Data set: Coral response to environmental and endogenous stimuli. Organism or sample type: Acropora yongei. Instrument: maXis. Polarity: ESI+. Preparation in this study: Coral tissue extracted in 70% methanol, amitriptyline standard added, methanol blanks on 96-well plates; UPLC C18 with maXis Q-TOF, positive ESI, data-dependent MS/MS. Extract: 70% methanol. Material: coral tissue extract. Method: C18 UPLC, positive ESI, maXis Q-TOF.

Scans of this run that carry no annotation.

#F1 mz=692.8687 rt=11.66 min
strong (>30%): 226.951 352.896 216.921
medium (5-30%): 200.956 420.885 294.942 158.959 430.916 689.377 277.173 351.964 353.927 645.500 354.881 404.901 406.959 421.892 129.992 227.955 265.954 270.979 285.922

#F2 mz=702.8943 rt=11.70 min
strong (>30%): 226.950
medium (5-30%): 362.925 294.938 430.909 158.964
weak (<5%): 227.955 363.931 585.075 514.463 200.950 364.930 567.883 174.937 265.962 699.479 429.288 393.286 228.956 316.935 441.308 570.884 297.971

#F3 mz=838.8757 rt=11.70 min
strong (>30%): 430.911 226.949 362.923 294.939
medium (5-30%): 498.900 566.884 158.959 352.877 634.860 770.854 369.128 90.977 432.921 437.937 226.849 469.917 495.133 782.802 422.875 704.863 174.080 681.427

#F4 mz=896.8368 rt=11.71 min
strong (>30%): 226.950 430.912 469.928
medium (5-30%): 362.921 841.863 760.845 378.900 106.947 498.898 488.868 362.967 432.928 719.837 203.105 431.901 627.032 582.892 158.966 573.193 303.077 352.896 447.918

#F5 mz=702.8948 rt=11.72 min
strong (>30%): 226.951
medium (5-30%): 362.927 158.964 294.937 430.912 363.928 227.948
weak (<5%): 312.146 433.356 251.122 218.914 198.977 305.205 90.979 566.912 570.852 132.067 498.905 228.957 656.567 562.807 701.369

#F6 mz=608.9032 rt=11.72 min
strong (>30%): 200.954 226.951 336.927
medium (5-30%): 134.998 158.964 243.933 271.988 223.091 201.947 227.951 363.924 270.977 379.909 121.106 434.890 107.958 126.051 197.971 256.254 576.377 372.217 242.924

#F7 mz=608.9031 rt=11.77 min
strong (>30%): 336.924 200.951 226.949 404.909
medium (5-30%): 362.931 268.942 338.929 265.965 158.962 233.078 197.976 422.867 472.910 249.195 606.394 266.976 540.903 216.930 241.063 353.191 300.967 447.919

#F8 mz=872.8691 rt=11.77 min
strong (>30%): 226.951 498.897 430.910 158.967
medium (5-30%): 227.954 198.954 228.952 362.921 267.959 598.841 553.885 379.923 489.010 404.911 870.565 301.223 566.886 676.920 242.930 396.858 422.871 572.864

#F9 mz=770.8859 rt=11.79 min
strong (>30%): 226.952 362.926 430.915 158.964
medium (5-30%): 294.938 498.901 566.896 430.977 295.953 431.918 336.928 363.928 726.816 751.510
weak (<5%): 370.194 488.895 624.869 574.827 461.954 565.300 404.915 503.895

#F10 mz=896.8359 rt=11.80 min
strong (>30%): 226.954 624.854
medium (5-30%): 556.878 761.849 498.906 362.928 362.956 158.967 694.833 566.884 625.871 270.979 540.860 693.840 558.850 256.957 352.898 409.331 557.873 634.664 612.860 744.885

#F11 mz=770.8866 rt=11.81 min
strong (>30%): 226.952 430.917 362.928 294.943
medium (5-30%): 158.963 498.903 431.928 363.941 200.954 292.928 54.018 432.908
weak (<5%): 634.888 111.072 295.937 228.958 352.293 441.304 404.919 499.919 297.998 566.890

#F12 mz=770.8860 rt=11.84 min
strong (>30%): 226.952 362.929
medium (5-30%): 430.920 294.940 158.962 227.955 498.897 431.928 239.969 305.092 242.938 350.233 296.943 496.865 244.977 447.924 228.953 401.940 421.929 631.849 160.969 395.217

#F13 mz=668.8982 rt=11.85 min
strong (>30%): 226.954 362.925 430.917
medium (5-30%): 158.967 533.209 200.951 499.895 451.262 498.900 435.905 394.874 462.884 297.169 396.880 396.932 599.872 570.892 531.895 265.960 488.859 567.900 641.143

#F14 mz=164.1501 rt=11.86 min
strong (>30%): 135.102 134.095 148.107
medium (5-30%): 120.079 149.119 136.108 107.071 150.119 121.094 93.065 115.056 133.084 132.082 134.128 137.113 107.086 106.067 108.081
weak (<5%): 136.039 119.071 137.095 137.132

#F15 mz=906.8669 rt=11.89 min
strong (>30%): 430.914 362.928 498.903 226.950
medium (5-30%): 294.934 566.894 567.899 158.983 295.148 227.952 135.011 587.844 634.876 676.923 547.494 763.828 625.044 841.676 158.961 277.133 270.962 489.074

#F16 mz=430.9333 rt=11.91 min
strong (>30%): 158.964 226.953
medium (5-30%): 90.977 429.308 123.044 150.131 159.966 293.168 111.118 375.184 164.138 284.282 172.111 311.291 189.011 142.942
weak (<5%): 217.116 244.077 428.299 95.087 393.300 371.159

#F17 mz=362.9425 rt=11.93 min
strong (>30%): 158.964 226.949 90.979
medium (5-30%): 159.968 242.051 337.070 217.031 232.062 230.058 148.106 361.242 195.003 240.053 148.977 329.205 360.100 357.924 358.893

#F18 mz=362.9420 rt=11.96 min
strong (>30%): 158.966
medium (5-30%): 226.952 242.051 230.064 174.151 90.974 227.029 361.239 303.207 240.067 361.129 231.062 360.222 232.050
weak (<5%): 159.075

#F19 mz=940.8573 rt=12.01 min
strong (>30%): 226.952 430.918
medium (5-30%): 404.923 294.955 202.930 242.922 235.128 275.109 558.821 216.919 270.982 362.925 228.947 685.414 734.810 634.863 566.901 900.763 227.000 498.908 802.799 880.805

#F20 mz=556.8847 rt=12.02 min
strong (>30%): 226.951 158.963 216.921
medium (5-30%): 485.796 307.156 260.947 283.037 218.918 228.959 272.918 313.241 285.115 160.848 229.957 376.906 555.289 265.960 352.893 366.889 135.011 286.117 362.942

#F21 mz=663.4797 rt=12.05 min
strong (>30%): 226.950 495.265 551.323 553.337 552.330 158.965 498.914
medium (5-30%): 607.379 270.974 336.917 240.239 216.924 496.272 551.379 362.937 379.912 392.080 362.691 380.879 525.281 265.956 599.538

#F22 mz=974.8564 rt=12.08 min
strong (>30%): 430.915 566.886 362.930 226.950 498.897
medium (5-30%): 634.881 702.846 431.906 499.909 577.992 226.976 540.876 567.860 568.889 447.918 770.837 309.175 772.878 546.826 802.807 500.917 557.056

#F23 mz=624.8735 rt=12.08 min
strong (>30%): 226.950 200.951 218.921
medium (5-30%): 216.922 158.964 353.150 307.054 276.930 353.906 227.947 184.896 621.409 298.924 336.929 332.898 352.897 621.449 135.001 291.908 312.290 217.913 357.122

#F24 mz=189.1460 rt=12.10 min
strong (>30%): 134.096 174.114 149.120 146.095
medium (5-30%): 150.125 173.101 120.083 135.103 145.091 159.100
weak (<5%): 134.167

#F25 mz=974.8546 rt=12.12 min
strong (>30%): 430.911 566.888 226.949 498.902 702.861
medium (5-30%): 634.875 362.927 566.971 567.883 568.888 431.919 897.811 148.955 242.927 414.300 436.859 474.972 563.056 200.961 250.958 294.928 314.171

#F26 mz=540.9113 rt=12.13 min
strong (>30%): 200.950
medium (5-30%): 134.998 129.986 158.965 356.238 179.976 270.067 485.843 132.983 538.356 226.949 227.950 265.960 295.157 342.236 239.127 336.926 483.210 212.028 267.975 360.016 204.062

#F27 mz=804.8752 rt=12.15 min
strong (>30%): 226.951 430.915 362.929
medium (5-30%): 770.851 294.934 294.970 566.900 158.964 702.865 571.942 498.884 799.311 265.957 430.957 158.991 465.235 460.909 402.937 757.126 414.269 644.603 464.909

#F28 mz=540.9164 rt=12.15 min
strong (>30%): 200.953 158.966
medium (5-30%): 134.999 226.949 311.142 518.993 348.897 181.084 269.085 223.981 271.978 198.978 270.991 265.959 491.299 300.306 136.044 324.843 338.917 107.968 243.946 539.305

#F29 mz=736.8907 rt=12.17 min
strong (>30%): 226.953 158.964 362.920 430.910 294.945 498.908 242.143 285.141
medium (5-30%): 597.008 465.891 629.818 702.876 601.422 540.872 242.921 381.296 462.868 620.537 383.221 450.906 640.023 232.092

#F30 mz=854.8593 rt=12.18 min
strong (>30%): 226.946 515.893 443.922
medium (5-30%): 362.931 582.867 579.898 583.879 249.155 511.874 650.843 667.829 652.865 158.959 447.907 702.874 852.837 429.211 626.346 715.858 430.911 353.263 787.844

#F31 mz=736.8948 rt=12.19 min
strong (>30%): 226.948 430.910 362.925
medium (5-30%): 227.951 158.961 566.886 295.941 733.529 379.284 381.301 603.243 666.888 597.864 537.928 600.855 636.890 732.850 294.935 660.914 437.197 478.023 447.906

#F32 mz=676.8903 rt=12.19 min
strong (>30%): 336.926 200.953 472.901 226.950 404.911 158.961 675.374
medium (5-30%): 401.945 270.986 500.913 266.960 268.937 583.864 431.919 337.924 461.191 570.865 430.907 674.580 298.969 498.892 378.885

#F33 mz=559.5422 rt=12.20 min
strong (>30%): 226.951 158.961 432.197 253.075 489.302 298.910 557.428 201.947 231.943 366.903 90.975 125.059 135.004 473.348 200.952 279.154 434.915 557.268 243.933 352.900 369.186 228.955

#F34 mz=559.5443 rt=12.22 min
strong (>30%): 158.964 216.921 306.968 526.341 162.939 226.946 249.155 232.899 270.978 218.920 353.200 557.405 209.080 557.161 396.895 417.939 430.903 439.134 200.955 264.200 420.886 359.149

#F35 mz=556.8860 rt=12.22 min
strong (>30%): 226.952 216.923 336.916 434.899 555.274
medium (5-30%): 422.251 434.322 305.042 302.992 217.025 287.063 218.921 316.150 553.366 329.245 423.266 123.042 298.976 554.871 150.978 158.965 200.953

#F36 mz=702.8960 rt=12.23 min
strong (>30%): 226.953 362.925
medium (5-30%): 294.940 158.964 430.917
weak (<5%): 498.902 227.956 293.950 566.872 566.906 363.932 270.979 295.016 573.149 638.888 255.078 299.928 584.867 135.004 243.944 434.905 294.985

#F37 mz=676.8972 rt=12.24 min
strong (>30%): 336.927 472.903 404.913 226.952 270.979
medium (5-30%): 265.960 381.293 338.981 234.995 266.968 673.434 578.867 352.902 542.417 311.922 339.136 542.943 399.653 294.947 362.922 474.922 434.689

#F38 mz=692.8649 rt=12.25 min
strong (>30%): 226.952 216.924 362.935 158.958 336.923
medium (5-30%): 294.938 354.892 340.367 690.581 490.106 227.949 404.916 613.989 284.906 353.916 363.926 401.940 447.201 247.062 270.979 430.916 438.336

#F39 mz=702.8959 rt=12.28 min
strong (>30%): 226.951 362.926
medium (5-30%): 227.955 294.938 158.962 430.914
weak (<5%): 363.923 498.911 142.077 431.933 437.858 289.157 291.979 364.938 432.916 292.922 120.988 656.336 155.074 107.968 365.174 463.072

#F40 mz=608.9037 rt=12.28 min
strong (>30%): 200.951 226.949
medium (5-30%): 158.961 216.924 116.059 336.934 259.088 407.965 362.916 268.258 283.261 165.120 294.940 174.945 270.977 476.257 381.178 265.955 568.500 160.060 301.216 271.978

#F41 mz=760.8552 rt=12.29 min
strong (>30%): 226.951 430.912 216.922
medium (5-30%): 352.896 488.887 420.875 128.961 158.970 472.897 582.873 757.037 242.919 562.235 566.889 573.832 350.932 416.974 417.909 449.339 463.929 608.889 691.559

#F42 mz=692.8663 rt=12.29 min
strong (>30%): 226.953 216.923
medium (5-30%): 336.923 158.961 298.913 366.910 556.272 689.495 420.882 540.908 404.909 628.564 135.008 369.190 294.935 438.279 546.779 270.977 377.194 341.155 434.902 418.944

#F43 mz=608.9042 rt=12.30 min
strong (>30%): 336.924 200.952 270.975 404.913 158.964
medium (5-30%): 265.998 430.908 226.952 265.967 362.920 606.400 201.015 472.897 469.899 337.931 406.913 607.337 436.885 243.943 268.942 334.946 268.965

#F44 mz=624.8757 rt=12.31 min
strong (>30%): 226.951 216.924
medium (5-30%): 200.951 336.926 353.910 352.889 294.937 366.907 227.954 227.053 201.077 218.919 158.968 381.944 362.919 428.234 318.148 231.737 197.076 328.898 244.920 338.093

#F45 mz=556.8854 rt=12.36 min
strong (>30%): 226.950 158.966 216.923
medium (5-30%): 200.951 135.050 218.916 426.222 298.917 554.377 244.938 174.924 435.180 235.210 279.127 148.933 162.944 310.923 135.009 230.932 366.884 491.434 251.119

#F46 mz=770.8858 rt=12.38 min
strong (>30%): 226.950 362.925 430.912 294.936
medium (5-30%): 158.962 227.948 363.931 498.900 634.870 499.014 364.926 352.898 499.931
weak (<5%): 125.013 434.884 706.817 583.544 556.880 768.709 566.877 216.953 232.085

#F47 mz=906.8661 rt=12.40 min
strong (>30%): 430.914 498.903 362.925 226.949
medium (5-30%): 566.894 294.937 158.962 634.878 432.934 838.836 499.901 336.907 336.932 551.243 422.876 206.163 433.916 495.245 434.886 579.884 867.822 404.916

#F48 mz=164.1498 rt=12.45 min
strong (>30%): 135.105 134.097 149.121
medium (5-30%): 148.112 136.108 122.101 118.065 120.082 91.054 106.067 107.086 107.067 108.080 121.088 137.110 132.086 117.072 146.109 105.065 119.071
weak (<5%): 147.085 150.906

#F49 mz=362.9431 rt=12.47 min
strong (>30%): 158.963
medium (5-30%): 226.950 90.975 176.976 230.062 291.169 228.956 344.203 247.876 361.242 271.192 295.097 305.199 232.059 161.143 161.014 235.089 350.189 361.367 231.069 242.057 298.179

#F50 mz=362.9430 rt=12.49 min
strong (>30%): 158.965 90.976 232.059 240.058 230.060
medium (5-30%): 307.157 226.951 135.894 233.075 229.849 299.091 201.024 361.345 303.211 209.104 227.961 230.991 161.184

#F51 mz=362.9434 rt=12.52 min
strong (>30%): 158.965 226.948
medium (5-30%): 90.977 240.065 230.060 235.135 231.064 119.046 159.964 301.112 149.121 160.919 242.058 332.215 359.042 232.060 161.212
weak (<5%): 346.205 227.949 161.167

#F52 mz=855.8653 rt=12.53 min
strong (>30%): 226.952 294.938 158.963 311.932 379.915 447.902 446.891
medium (5-30%): 378.911 430.914 514.964 448.882 375.942 802.843 336.934 354.902 362.931 312.915 373.184 626.809 106.954 312.007 540.866

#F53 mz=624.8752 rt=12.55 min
strong (>30%): 226.953 158.963 218.915
medium (5-30%): 216.922 352.897 336.935 200.955 503.988 498.654 366.903 399.199 362.934 509.229 227.252 336.888 339.948 410.181 502.878 270.982 315.178 284.944 294.957

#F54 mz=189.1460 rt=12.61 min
strong (>30%): 134.096 149.122 174.129
medium (5-30%): 135.099 160.117 133.075 100.958 109.098 157.096 173.102 159.095 117.054 146.096 148.112 150.129 175.130 105.070 189.142 174.107 74.927 158.208 162.057

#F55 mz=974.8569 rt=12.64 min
strong (>30%): 226.953 566.889 362.928 430.915 498.905 702.872 634.883 294.943 158.962
medium (5-30%): 906.832 495.385 838.828 358.223 499.887 381.351 677.868 500.899 363.927 431.918 567.909 242.919 703.860

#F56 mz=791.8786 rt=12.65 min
strong (>30%): 226.953
medium (5-30%): 362.930 228.951 761.896 378.907 158.965 472.896 430.920 741.522 719.847 411.901 600.176 605.909 431.918 451.915 531.446 583.886 670.664 258.904 652.889 498.901 702.878

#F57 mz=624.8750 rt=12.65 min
strong (>30%): 226.953 216.921 218.922 285.933
medium (5-30%): 200.948 406.972 502.895 340.356 210.086 135.006 284.991 362.917 282.985 472.887 228.972 270.979 336.932 132.984 264.127 243.941 591.484 148.934

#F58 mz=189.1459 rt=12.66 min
strong (>30%): 149.121 134.096
medium (5-30%): 150.124 91.055 158.096 135.098 107.056 146.098 173.113 174.126 148.109 151.123 149.172 160.107 145.075 174.110 132.077 174.121
weak (<5%): 149.150 118.068

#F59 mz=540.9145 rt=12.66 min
strong (>30%): 200.951 226.956 135.003
medium (5-30%): 228.953 339.159 203.072 201.956 129.986 137.067 270.974 344.147 539.346 158.960 285.074 539.304 150.128 230.926 336.923 264.129 475.161 247.105 263.128

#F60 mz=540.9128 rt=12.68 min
strong (>30%): 200.953
medium (5-30%): 135.003 310.921 132.984 129.992 298.901 430.891 120.984 270.975 158.966 324.166 243.953 134.016 174.929 398.877 408.815 538.358 295.117 377.222 203.061 378.902 226.947
